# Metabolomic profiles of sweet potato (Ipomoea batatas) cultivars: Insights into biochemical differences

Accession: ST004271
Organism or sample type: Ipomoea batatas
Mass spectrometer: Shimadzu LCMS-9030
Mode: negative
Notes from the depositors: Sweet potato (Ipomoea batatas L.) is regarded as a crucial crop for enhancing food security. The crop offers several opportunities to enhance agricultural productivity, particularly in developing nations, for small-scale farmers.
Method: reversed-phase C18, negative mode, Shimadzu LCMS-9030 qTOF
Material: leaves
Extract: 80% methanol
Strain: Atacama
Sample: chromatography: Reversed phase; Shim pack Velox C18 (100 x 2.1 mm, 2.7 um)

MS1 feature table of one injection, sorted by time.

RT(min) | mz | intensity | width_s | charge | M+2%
4.07 | 244.9862 | 3.6e3 | 28 | - | -
4.07 | 845.1989 | 3.2e3 | 6 | - | -
4.07 | 849.1329 | 2.0e3 | 7 | 2 | -
4.07 | 825.2265 | 1.4e3 | 2 | - | -
4.07 | 237.9783 | 1.4e3 | 7 | - | -
4.07 | 504.0565 | 1.1e3 | 5 | - | -
4.07 | 583.0672 | 4.6e3 | 6 | 2 | -
4.07 | 325.0724 | 3.0e3 | 5 | - | -
4.07 | 223.0614 | 2.0e3 | 4 | - | -
4.07 | 504.1218 | 1.9e3 | 9 | - | -
4.07 | 701.1312 | 1.8e3 | 9 | - | -
4.07 | 549.2525 | 1.5e3 | 3 | - | -
4.08 | 841.6325 | 2.8e3 | 5 | 1 | -
4.08 | 847.2110 | 2.0e3 | 4 | - | -
4.08 | 497.9499 | 1.1e3 | 6 | - | -
4.08 | 477.2348 | 1.1e3 | 4 | - | -
4.08 | 503.0550 | 4.4e3 | 6 | 2 | -
4.08 | 500.1012 | 2.7e3 | 4 | 2 | -
4.08 | 408.0162 | 2.5e3 | 31 | - | -
4.08 | 719.1675 | 2.5e3 | 5 | 1 | -
4.08 | 633.1626 | 1.3e3 | 5 | - | -
4.08 | 881.1658 | 1.1e3 | 1 | - | -
4.08 | 561.1257 | 3.6e3 | 5 | 1 | 30
4.08 | 474.1495 | 3.2e3 | 4 | - | -
4.08 | 885.1910 | 3.1e3 | 13 | - | -
4.08 | 134.0018 | 2.6e3 | 2 | - | -
4.08 | 495.1511 | 2.4e3 | 5 | - | -
4.08 | 871.2115 | 2.3e3 | 8 | - | -
4.08 | 787.1592 | 1.9e3 | 6 | - | -
4.08 | 496.0480 | 1.7e3 | 7 | - | -
4.08 | 833.1951 | 1.6e3 | 3 | - | -
4.08 | 577.1942 | 1.6e3 | 5 | - | -
4.08 | 846.2022 | 1.6e3 | 7 | - | -
4.08 | 520.2404 | 1.4e3 | 4 | - | -
4.09 | 760.1155 | 4.0e3 | 6 | 1 | -
4.09 | 317.0702 | 3.2e3 | 4 | - | -
4.09 | 338.0729 | 2.3e3 | 8 | 2 | -
4.09 | 571.0763 | 2.2e3 | 4 | - | -
4.09 | 833.2010 | 2.0e3 | 5 | 1 | 53
4.09 | 591.0644 | 1.7e3 | 6 | 2 | -
